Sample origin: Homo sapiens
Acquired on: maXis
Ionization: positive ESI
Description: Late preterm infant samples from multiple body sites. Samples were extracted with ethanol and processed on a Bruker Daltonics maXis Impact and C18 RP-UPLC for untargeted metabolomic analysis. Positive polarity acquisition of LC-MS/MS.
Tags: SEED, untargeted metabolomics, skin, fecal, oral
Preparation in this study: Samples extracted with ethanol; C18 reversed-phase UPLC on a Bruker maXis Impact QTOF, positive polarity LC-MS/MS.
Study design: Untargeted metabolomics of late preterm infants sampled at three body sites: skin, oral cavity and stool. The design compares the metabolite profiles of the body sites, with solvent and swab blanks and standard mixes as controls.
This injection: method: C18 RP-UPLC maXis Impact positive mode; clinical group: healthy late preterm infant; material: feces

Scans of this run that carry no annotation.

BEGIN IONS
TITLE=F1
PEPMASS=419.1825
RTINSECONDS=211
145.0689 29
159.0851 14
167.0752 62
173.0646 100
187.0796 13
190.0676 38
203.0761 18
205.0922 89
206.0961 12
217.0919 71
218.0962 12
233.0828 10
235.1031 15
245.0766 14
246.0803 10
247.1024 11
251.0943 12
263.0874 14
264.0893 12
315.0952 29
330.1194 25
383.1749 34
END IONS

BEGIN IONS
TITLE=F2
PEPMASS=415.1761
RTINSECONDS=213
167.0732 1
171.0374 3
173.0631 3
181.0548 1
189.0505 3
205.0920 2
207.0604 1
209.0541 4
217.0917 1
227.0657 25
228.0688 3
245.0771 85
246.0806 8
247.0791 2
263.0882 100
264.0921 9
265.0928 2
281.0993 7
286.1088 1
415.1774 7
END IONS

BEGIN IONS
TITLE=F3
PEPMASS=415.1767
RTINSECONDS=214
145.0712 3
167.0748 5
173.0632 5
189.0514 5
190.0674 3
203.0763 3
205.0927 7
209.0558 6
217.0892 6
227.0663 38
228.0666 3
245.0417 4
245.0770 98
246.0798 10
247.0751 3
261.0507 3
263.0882 100
264.0924 10
265.0943 2
281.1007 6
413.2303 3
415.1828 6
END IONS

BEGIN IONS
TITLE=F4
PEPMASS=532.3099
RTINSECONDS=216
126.0257 58
145.1051 19
199.1533 18
208.0701 31
209.1387 13
211.1557 19
225.1724 14
227.1504 24
245.0983 18
253.1699 19
255.1821 14
265.1486 25
267.1676 14
291.1293 33
317.2354 34
335.2474 100
336.2520 34
353.2582 20
460.2655 96
461.2706 32
478.2772 50
479.2831 17
END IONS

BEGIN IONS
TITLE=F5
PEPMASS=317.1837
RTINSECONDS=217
105.0375 16
105.0738 2
107.0524 100
108.0562 6
121.0684 3
133.0689 25
134.0721 3
145.0694 7
146.0751 2
147.0846 11
148.0872 1
149.0642 43
150.0673 3
159.0859 2
161.1003 4
187.1173 8
END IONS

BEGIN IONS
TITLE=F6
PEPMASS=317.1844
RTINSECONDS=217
77.0412 1
95.0513 2
105.0371 25
105.0727 2
106.0397 2
107.0523 100
108.0556 10
121.0683 4
133.0688 27
134.0725 2
145.0691 7
145.0920 1
146.0748 2
147.0849 11
149.0643 55
150.0676 5
159.0863 2
161.1012 3
173.1009 1
187.1168 8
188.1214 1
211.0807 1
END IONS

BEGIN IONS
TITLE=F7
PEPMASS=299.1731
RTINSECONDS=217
105.0728 4
107.0524 100
108.0562 7
109.0673 4
111.0842 4
119.0883 5
121.1031 4
125.0629 4
133.0689 14
145.0692 6
147.0858 7
149.0999 8
159.1244 6
161.1001 4
187.1168 5
191.1129 10
209.1218 9
231.0954 4
249.1090 5
249.1526 5
297.1395 5
297.1752 4
END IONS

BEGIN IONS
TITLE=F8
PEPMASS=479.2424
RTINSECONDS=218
107.0525 100
108.0558 9
121.0692 3
131.0523 3
133.0686 25
134.0718 3
145.0700 4
147.0842 17
148.0883 3
149.0653 6
159.0849 2
161.1023 5
173.0638 5
173.0994 2
187.1173 26
188.1207 5
211.1217 2
264.1317 5
267.1654 3
281.1621 15
282.1649 5
299.1727 3
END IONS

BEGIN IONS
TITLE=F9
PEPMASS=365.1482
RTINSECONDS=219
95.0885 18
99.0482 19
105.0358 16
107.0491 13
125.0638 14
137.0638 15
149.1001 16
160.0477 20
161.0984 13
167.0764 18
168.0777 15
181.0530 13
207.1046 16
219.0846 13
233.0894 12
259.0937 11
285.0761 12
345.1926 21
347.1989 21
349.2116 27
363.1978 64
365.1519 100
END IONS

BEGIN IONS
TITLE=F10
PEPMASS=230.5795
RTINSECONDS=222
77.0417 7
95.0525 12
100.9935 2
105.0376 100
106.0411 9
117.0051 3
119.0063 3
137.0157 2
145.0216 3
149.0648 45
150.0688 9
160.9966 16
163.0331 4
179.0081 35
180.0105 2
181.0438 6
197.0188 65
198.0216 5
201.0125 2
215.0299 95
216.0333 8
219.0222 2
END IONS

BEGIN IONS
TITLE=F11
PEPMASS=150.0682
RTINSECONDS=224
77.0419 22
78.0452 1
95.0527 31
96.0559 2
105.0386 100
106.0421 8
150.0683 1
END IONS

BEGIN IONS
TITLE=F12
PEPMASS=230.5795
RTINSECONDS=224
77.0422 9
95.0531 11
100.9945 3
105.0375 100
106.0409 9
117.0051 2
119.0045 3
137.0154 2
145.0228 2
149.0648 48
150.0692 7
160.9961 14
163.0334 7
179.0078 36
180.0106 3
181.0447 4
197.0186 68
198.0231 5
215.0298 99
216.0333 9
217.0303 2
219.0233 2
END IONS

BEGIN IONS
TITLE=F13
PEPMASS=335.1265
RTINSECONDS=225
95.0523 5
105.0374 100
106.0403 7
145.0222 8
149.0650 25
150.0687 4
160.9967 10
163.0340 24
179.0077 23
181.0438 16
197.0186 45
207.0610 19
215.0298 68
216.0322 6
225.0718 10
230.0779 100
231.0797 5
233.0408 4
249.0519 8
267.0633 34
285.0739 54
286.0775 8
END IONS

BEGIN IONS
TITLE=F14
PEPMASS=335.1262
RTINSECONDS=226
105.0370 98
106.0392 9
106.0695 6
114.0404 7
145.0213 9
149.0648 42
150.0659 11
160.0487 8
160.9952 11
163.0324 21
179.0064 25
181.0428 16
197.0189 50
207.0626 14
215.0296 80
216.0351 7
225.0710 11
230.0774 100
249.0519 8
267.0627 37
285.0735 58
286.0755 7
END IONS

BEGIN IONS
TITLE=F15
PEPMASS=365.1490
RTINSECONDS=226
93.0741 8
99.0467 12
105.0356 32
121.1051 8
145.1086 15
149.0626 24
157.1074 9
160.0458 23
161.1009 9
173.1022 9
179.0068 12
197.0148 10
215.0296 22
223.1065 10
251.1312 9
285.0765 10
293.1306 8
303.1678 18
349.2114 100
350.2111 10
363.1928 33
365.1505 66
END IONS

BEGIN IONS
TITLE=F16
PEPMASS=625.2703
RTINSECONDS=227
140.0517 2
155.0758 4
181.0553 100
182.0589 11
183.0607 1
193.0922 3
199.0666 7
199.1176 1
217.1296 2
247.1410 3
265.1519 18
266.1556 3
325.1020 6
343.1134 7
344.1186 1
476.0090 1
478.0028 2
540.0225 4
558.0364 1
622.0490 30
623.0515 9
END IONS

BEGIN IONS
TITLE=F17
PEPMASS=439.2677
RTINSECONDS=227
89.0636 6
105.0380 2
133.0910 2
149.0635 4
160.0479 3
181.0556 15
182.0552 2
231.1066 9
233.0863 100
234.0876 4
239.0081 2
245.0816 3
283.0357 2
301.1046 2
309.1111 2
321.1156 3
324.1506 2
339.1246 5
436.2624 2
437.1871 2
437.2338 9
437.2674 11
END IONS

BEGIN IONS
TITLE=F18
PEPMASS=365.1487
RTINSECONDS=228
81.0720 14
105.0381 35
109.0671 14
114.0420 12
121.0709 18
137.0614 16
149.0646 17
153.0589 14
165.0939 15
179.0064 13
179.1141 12
215.0291 22
223.0948 16
251.1355 53
252.1371 12
301.1019 14
347.1608 21
347.2044 17
349.2090 100
350.2171 12
363.1585 12
363.1930 53
END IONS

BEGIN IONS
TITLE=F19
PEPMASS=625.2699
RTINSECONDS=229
155.0747 1
181.0551 44
182.0584 4
187.1171 2
193.0920 2
199.0648 3
247.1398 2
265.1514 7
283.1635 2
325.1024 3
343.1134 3
393.9840 2
413.9904 2
415.9858 1
456.0008 2
476.0086 3
478.0045 4
540.0214 11
541.0234 2
558.0297 4
622.0483 100
623.0518 23
END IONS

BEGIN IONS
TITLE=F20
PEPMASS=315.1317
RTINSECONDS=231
92.0538 2
93.0727 1
95.0522 2
105.0369 34
106.0413 3
107.0534 2
108.0467 4
119.0885 1
125.1009 1
141.0577 2
149.0641 100
150.0679 8
151.0717 2
154.0672 1
155.0746 2
156.0812 14
157.0856 3
158.0120 5
158.0859 2
209.0749 1
245.1119 2
313.0862 2
END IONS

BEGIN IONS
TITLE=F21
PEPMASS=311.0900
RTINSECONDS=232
92.0524 22
93.0572 2
108.0476 37
109.0509 2
110.0633 3
120.0588 2
125.0621 3
126.0695 1
127.0540 4
141.0574 4
154.0658 10
155.0734 8
156.0160 40
156.0815 100
157.0192 3
157.0839 6
173.0633 7
218.0296 8
230.0866 4
236.0394 1
245.1105 11
311.0901 19
END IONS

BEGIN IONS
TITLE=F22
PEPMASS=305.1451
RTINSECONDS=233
99.0465 4
105.0739 5
119.0878 4
121.0681 4
125.0989 4
133.1072 4
135.0841 7
139.0771 5
141.0968 4
151.0422 10
151.1134 4
156.0840 7
159.1240 5
179.0061 6
182.1397 4
197.0199 5
209.0750 6
215.0310 15
305.1449 100
END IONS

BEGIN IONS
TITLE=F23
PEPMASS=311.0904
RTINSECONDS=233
92.0525 23
93.0578 2
108.0478 38
109.0508 2
110.0629 3
120.0599 2
125.0624 3
127.0541 4
141.0575 4
149.0650 1
154.0659 11
155.0732 8
156.0162 40
156.0816 100
157.0188 3
157.0843 6
158.0121 2
173.0634 8
218.0296 7
230.0868 4
245.1104 11
311.0902 16
END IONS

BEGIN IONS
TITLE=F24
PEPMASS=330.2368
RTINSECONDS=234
83.0889 3
95.0898 4
97.0677 3
105.0367 24
105.0734 3
107.0888 5
109.1042 30
110.1085 3
125.0633 3
125.0982 3
127.1154 10
137.1001 4
144.1049 4
145.1052 5
149.0644 100
149.1365 5
150.0684 7
167.1480 5
169.0825 3
191.1108 4
209.0744 3
330.2382 12
END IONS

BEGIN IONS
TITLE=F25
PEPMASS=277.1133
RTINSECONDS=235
79.0586 8
81.0723 6
91.0574 9
93.0715 8
95.0508 6
97.0664 5
105.0378 12
107.0881 5
109.0695 8
109.1043 6
123.0863 6
133.1046 5
135.0856 6
137.1017 6
145.1021 9
147.1216 10
149.1014 10
197.0176 8
211.0822 5
215.0311 6
219.0641 6
277.1120 100
END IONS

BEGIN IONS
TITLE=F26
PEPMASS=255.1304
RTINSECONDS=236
77.0429 3
81.0714 4
91.0575 3
93.0733 4
95.0878 3
105.0369 75
105.0733 4
106.0387 4
109.1054 3
121.0318 10
123.0853 8
141.0944 8
149.0645 100
149.0998 3
150.0677 4
151.0792 5
160.9916 2
163.0762 3
169.0943 4
185.1063 2
195.1137 2
199.0724 2
END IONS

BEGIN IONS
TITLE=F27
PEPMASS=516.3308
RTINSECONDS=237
80.0579 13
89.0631 24
102.0712 13
124.0860 14
126.0265 63
133.0910 33
145.1046 13
159.1217 16
177.1189 14
208.0709 22
209.1378 12
213.1702 18
227.1512 18
305.1461 82
307.1600 12
319.2518 23
337.2632 61
338.2675 16
355.2701 14
462.2807 100
463.2848 29
480.2964 11
END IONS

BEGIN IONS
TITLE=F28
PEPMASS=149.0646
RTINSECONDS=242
77.0411 17
93.0743 2
95.0522 37
105.0390 100
106.0407 10
149.0643 22
END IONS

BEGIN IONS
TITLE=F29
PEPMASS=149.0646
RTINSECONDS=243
77.0415 17
95.0520 40
105.0385 100
106.0399 10
149.0637 16
END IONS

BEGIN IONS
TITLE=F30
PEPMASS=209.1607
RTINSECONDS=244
77.0416 7
95.0529 11
99.0481 1
105.0375 100
106.0397 4
107.0885 3
121.0666 1
133.1047 2
135.0831 2
149.0259 2
149.0652 48
149.1015 1
150.0676 3
END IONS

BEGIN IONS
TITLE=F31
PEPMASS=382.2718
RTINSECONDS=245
99.0465 2
105.0718 2
109.0686 2
109.1054 2
119.0902 2
136.0811 2
137.0995 2
149.1029 2
153.0970 2
161.1016 3
179.1345 3
192.1454 2
211.1562 2
262.2232 8
290.2210 62
291.2242 13
292.2298 2
308.2311 11
309.2340 2
364.2557 2
380.2233 2
382.2715 100
END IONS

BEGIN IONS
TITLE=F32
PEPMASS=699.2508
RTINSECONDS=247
106.0688 92
107.0728 10
160.0480 41
163.0931 12
173.0771 8
174.0599 18
189.0749 14
191.0886 19
192.0537 15
201.0732 33
251.1266 7
259.0805 27
279.1228 21
287.0975 10
306.1354 10
324.1479 10
333.1024 100
334.1059 18
335.1011 7
350.1284 38
381.1685 11
540.2098 19
END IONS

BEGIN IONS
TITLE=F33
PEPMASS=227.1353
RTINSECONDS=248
67.0589 16
79.0570 44
81.0726 32
91.0578 36
93.0734 68
95.0533 28
95.0886 65
105.0381 71
105.0736 22
107.0533 25
107.0893 55
117.0738 36
119.0893 27
121.0698 17
121.1059 23
133.1057 13
135.1219 100
145.1067 62
146.1094 14
149.0659 32
163.1172 87
181.1284 13
END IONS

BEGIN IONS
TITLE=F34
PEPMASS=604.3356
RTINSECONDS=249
96.0484 4
126.0590 33
135.1204 8
138.0595 98
139.0622 10
144.0702 34
147.1225 4
149.1373 4
168.0712 52
175.1546 5
186.0827 58
187.0856 5
204.0935 100
205.0952 12
222.1049 5
285.2669 30
286.2692 7
375.1905 6
377.2094 5
379.1815 6
379.2244 7
381.1990 4
END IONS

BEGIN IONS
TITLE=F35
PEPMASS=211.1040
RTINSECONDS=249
77.0413 9
79.0591 2
81.0728 2
91.0582 5
93.0737 6
95.0527 13
95.0878 4
103.0602 1
105.0372 100
105.0754 4
106.0407 7
107.0511 2
107.0879 3
111.0432 1
117.0737 3
119.0890 2
122.1099 1
129.0739 2
130.0832 2
135.1217 2
149.0645 53
150.0698 4
END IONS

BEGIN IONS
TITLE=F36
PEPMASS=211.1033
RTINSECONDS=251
77.0415 5
79.0579 2
91.0608 2
93.0748 4
95.0531 10
95.0889 1
99.0492 1
105.0372 100
105.0718 3
106.0402 8
107.0897 2
109.0664 1
109.1058 2
111.0855 2
119.0595 1
119.0906 2
133.1058 1
135.0839 2
149.0648 47
150.0679 5
END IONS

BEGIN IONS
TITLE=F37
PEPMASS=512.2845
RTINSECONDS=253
126.0260 100
147.1226 9
159.1226 22
161.1379 18
185.1387 8
199.1551 14
208.0710 18
209.1393 38
211.1547 12
213.1716 9
223.1541 7
227.1499 11
315.2205 10
319.2529 15
333.2316 54
334.2345 12
337.2635 45
351.2429 20
355.2751 43
462.2824 45
476.2607 14
480.2936 38
END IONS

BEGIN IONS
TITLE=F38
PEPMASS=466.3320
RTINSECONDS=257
123.0831 22
125.1003 19
135.1202 23
139.0796 41
147.1219 19
158.0881 19
159.1215 33
161.1368 20
167.0744 35
189.1230 17
199.1571 28
209.1404 18
213.1708 30
227.1419 41
227.1903 20
245.1460 28
319.2524 35
337.2621 70
338.2655 24
412.2989 100
413.3008 26
463.2429 26
END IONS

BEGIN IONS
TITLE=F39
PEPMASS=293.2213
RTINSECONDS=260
81.0730 15
93.0732 20
95.0888 11
97.0660 14
107.0889 18
119.0891 13
121.1048 22
123.0843 16
125.0634 100
127.1163 25
131.0923 13
135.1211 12
145.1068 15
149.1017 15
151.1189 10
157.1064 9
159.1216 10
163.1170 31
173.0990 13
181.1312 11
191.1133 32
209.1228 42
END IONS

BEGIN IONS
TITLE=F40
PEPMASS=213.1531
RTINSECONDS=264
77.0416 7
79.0575 2
91.0570 5
93.0731 4
95.0515 18
99.0465 2
105.0374 100
105.0720 5
106.0391 7
107.0900 4
119.0886 2
123.0871 2
133.1038 2
135.1202 3
137.0966 2
142.0846 2
149.0638 36
150.0675 5
END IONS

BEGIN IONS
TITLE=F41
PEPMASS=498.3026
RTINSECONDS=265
121.1043 10
126.0258 100
133.1056 11
147.1208 16
149.1364 11
159.1213 19
161.1371 19
173.1369 10
175.1532 11
177.1318 12
199.1531 17
201.1693 14
208.0702 30
213.1696 15
319.2528 12
337.2634 38
338.2671 11
339.2789 17
355.2737 10
462.2807 34
463.2829 13
464.2958 42
END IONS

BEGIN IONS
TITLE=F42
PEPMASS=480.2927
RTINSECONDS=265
107.0890 24
121.1066 23
126.0257 100
133.1042 17
147.1221 27
159.1198 24
161.1373 24
163.1159 17
177.1340 22
189.1308 18
199.1537 19
201.1700 29
208.0693 34
213.1692 22
215.1853 19
305.1930 31
337.2618 41
339.2801 24
380.3433 40
462.2824 35
464.2967 58
478.2539 18
END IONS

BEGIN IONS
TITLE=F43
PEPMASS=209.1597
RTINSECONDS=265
77.0431 4
79.0564 3
81.0727 2
91.0568 7
93.0725 4
95.0520 7
95.0892 2
99.0500 2
105.0375 100
105.0717 8
106.0407 5
107.0871 3
109.0708 3
121.1055 2
133.1058 5
149.0640 48
149.1009 4
150.0690 3
152.1344 5
182.1570 2
END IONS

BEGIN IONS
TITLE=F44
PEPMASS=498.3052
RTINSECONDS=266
126.0260 23
133.1041 4
145.1066 5
147.1217 8
159.1228 6
161.1386 6
199.1543 8
201.1705 5
208.0690 10
209.1382 5
211.1539 5
213.1699 6
227.1499 7
261.1179 100
262.1210 15
319.2516 6
337.2627 20
338.2665 4
339.2766 5
462.2827 21
463.2875 6
464.2942 9
END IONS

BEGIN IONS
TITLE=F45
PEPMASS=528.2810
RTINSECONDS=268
93.0742 11
109.1060 11
145.1076 14
201.1722 18
213.1711 19
215.1880 33
229.1689 11
261.1178 14
309.2676 100
310.2714 28
319.2513 19
337.2633 47
338.2677 17
339.2773 13
355.2758 88
356.2789 29
412.2955 22
414.3125 16
430.3093 59
431.3131 17
505.1933 14
526.2635 11
END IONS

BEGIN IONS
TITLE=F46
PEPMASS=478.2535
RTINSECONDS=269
106.0693 20
126.0265 10
130.0726 13
133.1059 12
134.0649 15
154.1277 10
160.0495 10
163.0815 12
172.1386 21
174.0644 12
175.0949 10
175.1533 11
216.0932 11
242.1612 14
260.1735 60
261.1733 11
262.0986 12
283.2488 11
305.1962 100
306.1987 21
400.2734 15
478.2553 42
END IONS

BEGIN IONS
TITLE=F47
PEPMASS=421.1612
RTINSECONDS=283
149.0648 51
163.0809 60
164.0844 7
195.1448 10
203.1184 7
209.1608 14
227.1716 10
233.0862 18
239.1358 25
259.1026 11
261.1184 100
262.1224 15
267.1657 7
275.0981 14
295.2368 18
315.1341 7
337.1162 27
353.2421 12
365.1488 9
387.2502 10
405.2659 16
414.3130 6
END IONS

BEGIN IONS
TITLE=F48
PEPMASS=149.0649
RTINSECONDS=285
77.0421 25
95.0529 33
96.0566 3
104.9994 3
105.0396 100
106.0410 8
149.0643 26
END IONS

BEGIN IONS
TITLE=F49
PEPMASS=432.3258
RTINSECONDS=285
107.0899 30
121.1052 26
133.1052 29
135.1217 36
145.1052 19
147.1217 42
149.0648 36
149.1374 23
158.0864 31
159.1225 19
161.1387 27
173.1388 22
201.1705 26
211.1560 20
213.1718 25
215.1863 32
229.1684 24
321.2688 67
339.2804 100
340.2823 20
414.3150 98
415.3176 34
END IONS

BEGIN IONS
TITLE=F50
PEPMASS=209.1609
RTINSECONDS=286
77.0425 8
79.0587 5
91.0571 4
95.0526 12
105.0371 100
105.0733 3
107.0883 3
119.0896 3
121.1098 3
123.0848 4
133.1064 3
149.0654 45
169.0829 4
193.0829 6
END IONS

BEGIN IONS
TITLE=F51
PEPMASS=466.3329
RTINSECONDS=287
147.1218 7
158.0869 20
159.1227 10
185.1388 7
199.1551 16
209.1396 20
211.1552 11
213.1716 20
225.1712 8
227.1508 25
227.1877 13
229.1669 7
241.2034 7
293.2361 6
295.2523 7
319.2537 35
320.2556 9
337.2644 75
338.2682 20
412.2992 100
413.3024 31
430.3105 9
END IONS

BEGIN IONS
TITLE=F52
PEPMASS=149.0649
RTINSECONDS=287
77.0420 23
79.0572 3
95.0529 23
105.0389 100
106.0425 7
149.0655 20
END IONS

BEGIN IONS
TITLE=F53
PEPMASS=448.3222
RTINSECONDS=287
118.0693 23
119.0902 14
133.1060 14
147.1226 16
157.1058 15
158.0874 27
159.1224 15
176.1129 100
177.1177 14
199.1542 16
209.1385 19
211.1566 21
213.1720 19
227.1477 30
245.1478 15
295.2534 14
319.2528 37
320.2581 14
337.2656 77
338.2669 21
412.2983 63
413.3041 17
END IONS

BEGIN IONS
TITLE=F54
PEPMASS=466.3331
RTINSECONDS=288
145.1062 10
147.1218 9
158.0868 27
159.1222 16
185.1401 9
199.1552 23
209.1403 25
211.1556 13
213.1712 27
225.1715 9
227.1514 32
227.1874 16
229.1662 9
241.2031 10
295.2529 9
319.2541 40
320.2566 10
337.2643 79
338.2673 23
412.2993 100
413.3036 32
430.3103 9
END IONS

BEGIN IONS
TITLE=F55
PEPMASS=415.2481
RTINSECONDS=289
81.0743 5
83.0888 17
93.0727 6
97.1050 58
98.1074 4
107.0901 21
125.1004 100
126.1037 8
133.1068 5
135.0857 10
135.1217 6
143.1110 10
149.0641 8
153.0960 9
159.1231 4
171.1074 33
189.1192 52
190.1228 6
227.1361 41
261.1197 10
397.2356 4
415.2446 32
END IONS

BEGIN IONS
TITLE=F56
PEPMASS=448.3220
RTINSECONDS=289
83.0896 5
97.1050 16
107.0900 7
125.1004 44
133.1048 4
135.0852 8
143.1121 7
153.0954 8
171.1076 29
176.1109 7
189.1187 56
190.1236 5
227.1365 89
228.1389 9
245.1476 100
246.1515 8
319.2531 5
337.2654 6
397.2374 17
412.3000 5
415.2490 17
445.2384 4
END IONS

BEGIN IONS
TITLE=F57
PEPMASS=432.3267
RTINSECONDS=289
83.0887 6
97.1048 27
107.0897 10
109.1048 3
125.1008 69
126.1034 5
135.0849 5
143.1115 7
153.0971 7
171.1080 36
172.1104 3
189.1190 63
190.1222 5
227.1364 91
228.1387 9
245.1470 100
246.1509 12
321.2693 3
339.2814 4
397.2379 12
414.3159 3
415.2480 13
END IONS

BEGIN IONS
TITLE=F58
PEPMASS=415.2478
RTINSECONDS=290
79.0571 6
81.0742 6
83.0887 17
93.0736 9
97.1050 60
101.1007 6
107.0890 32
109.1045 9
125.1005 100
126.1054 9
133.1062 9
135.0857 16
143.1127 12
145.1063 8
149.0656 6
153.0971 8
155.1145 7
171.1078 26
189.1191 41
227.1369 39
261.1208 14
415.2480 31
END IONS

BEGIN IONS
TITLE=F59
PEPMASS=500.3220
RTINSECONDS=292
107.0894 8
121.1042 9
126.0260 45
133.1059 12
147.1230 12
149.1372 12
161.1387 13
175.1543 15
177.1329 11
189.1696 9
201.1709 43
208.0721 27
215.1877 27
261.1192 41
262.1209 14
288.1366 9
302.1514 9
321.2687 15
339.2809 39
340.2839 9
464.2998 100
465.3024 35
END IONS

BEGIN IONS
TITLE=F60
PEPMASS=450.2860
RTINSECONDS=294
97.1052 18
107.0900 8
121.1066 3
125.1007 45
135.0851 6
143.1127 5
153.0967 7
171.1078 26
189.1189 42
190.1233 3
227.1359 100
228.1388 16
245.0796 5
245.1471 58
246.1522 8
263.0931 4
397.2362 20
398.2414 5
415.2476 27
416.2501 6
447.2467 5
447.2863 5
END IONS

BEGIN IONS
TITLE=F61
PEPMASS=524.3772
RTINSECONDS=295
81.0728 9
95.0905 11
126.0589 33
133.1047 9
135.1211 33
138.0599 100
144.0709 42
149.1371 15
161.1381 11
168.0716 63
175.1530 11
186.0833 60
187.0863 9
189.1698 10
203.1864 10
204.0940 90
205.0974 10
285.2685 44
286.2712 12
521.2884 9
521.3275 21
522.3368 9
END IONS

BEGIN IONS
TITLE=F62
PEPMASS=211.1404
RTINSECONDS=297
67.0552 2
77.0426 5
79.0585 4
81.0750 5
83.0536 3
91.0571 5
95.0526 11
95.0895 4
105.0374 100
105.0729 6
106.0409 8
109.0683 3
133.1059 4
149.0652 33
150.0681 5
END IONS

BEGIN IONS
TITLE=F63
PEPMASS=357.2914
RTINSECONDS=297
91.0577 12
105.0369 40
107.0891 26
109.0678 14
109.1053 22
119.0914 20
125.0994 12
133.1070 28
135.1208 24
139.0819 13
147.1226 22
149.1007 12
149.1387 15
159.1225 12
163.0815 65
187.0646 100
203.1887 13
211.1573 13
247.1770 16
261.1931 15
355.2944 16
357.2905 29
END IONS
